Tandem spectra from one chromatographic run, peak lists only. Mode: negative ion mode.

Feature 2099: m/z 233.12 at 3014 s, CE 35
# High (over 30%)
215.14
# Low (up to 5%)
217.02

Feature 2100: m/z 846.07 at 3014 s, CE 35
# High (over 30%)
745.73 / 764.67 / 777.66 / 818.75
# Mid (5 to 30%)
824.56 / 828.10

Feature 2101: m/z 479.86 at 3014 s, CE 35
# High (over 30%)
383.00 / 383.96 / 433.98 / 461.78
# Mid (5 to 30%)
300.15 / 360.36 / 377.35 / 382.19 / 385.31 / 391.10 / 399.48 / 416.97 / 421.38 / 429.42 / 433.00 / 435.27 / 436.17 / 436.89 / 442.19 / 443.19 / 470.99 / 479.91
# Low (up to 5%)
333.37 / 363.93 / 378.11 / 392.16 / 419.05 / 444.57 / 445.54 / 448.20

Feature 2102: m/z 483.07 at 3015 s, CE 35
# High (over 30%)
436.56 / 437.29 / 438.56 / 446.86 / 451.28 / 464.69
# Mid (5 to 30%)
178.85 / 194.01 / 209.33 / 241.24 / 271.42 / 336.92 / 339.39 / 391.08 / 393.13 / 395.32 / 420.14 / 425.10 / 429.00 / 439.42 / 453.96 / 465.50
# Low (up to 5%)
226.95 / 263.81 / 335.24

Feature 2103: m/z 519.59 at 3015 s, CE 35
# High (over 30%)
421.29 / 472.82 / 473.43 / 474.13 / 475.01 / 483.03 / 501.03 / 501.97
# Mid (5 to 30%)
161.03 / 227.34 / 265.11 / 299.29 / 319.22 / 327.60 / 344.00 / 361.10 / 385.16 / 401.85 / 408.74 / 427.51 / 434.89 / 441.14 / 445.40 / 446.20 / 450.99 / 457.03 / 457.78 / 466.10 / 478.07 / 484.32 / 490.07 / 491.12 / 499.68 / 503.56 / 505.00 / 510.37

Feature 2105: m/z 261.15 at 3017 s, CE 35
# High (over 30%)
243.16
# Mid (5 to 30%)
215.03
# Low (up to 5%)
217.08

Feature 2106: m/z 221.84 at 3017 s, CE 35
# High (over 30%)
203.94
# Mid (5 to 30%)
151.10 / 177.11 / 179.15 / 187.72 / 201.94 / 203.31 / 221.89
# Low (up to 5%)
207.31

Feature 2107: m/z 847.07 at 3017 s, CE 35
# High (over 30%)
800.76 / 828.64
# Mid (5 to 30%)
778.57 / 783.01 / 801.81 / 804.73

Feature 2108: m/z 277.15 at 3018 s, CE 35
# High (over 30%)
259.24
# Mid (5 to 30%)
199.01 / 215.07 / 232.96 / 241.10

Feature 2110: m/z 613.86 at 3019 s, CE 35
# High (over 30%)
541.44 / 567.72 / 572.39 / 586.02 / 595.30 / 596.11 / 604.65
# Mid (5 to 30%)
212.91 / 285.11 / 309.34 / 481.95 / 484.37 / 510.95 / 511.98 / 515.18 / 529.27 / 545.43 / 546.94 / 560.63 / 566.12 / 568.43 / 570.43 / 576.03 / 581.74 / 587.20 / 593.58 / 597.27
# Low (up to 5%)
556.36

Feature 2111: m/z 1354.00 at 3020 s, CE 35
# High (over 30%)
1219.66

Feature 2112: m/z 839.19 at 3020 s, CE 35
# High (over 30%)
588.83 / 806.57 / 811.76 / 821.05 / 821.82
# Mid (5 to 30%)
746.63 / 776.05 / 804.28

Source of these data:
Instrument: LTQ-FT (Thermo Fisher Scientific)
This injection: a blank or control run
Dataset: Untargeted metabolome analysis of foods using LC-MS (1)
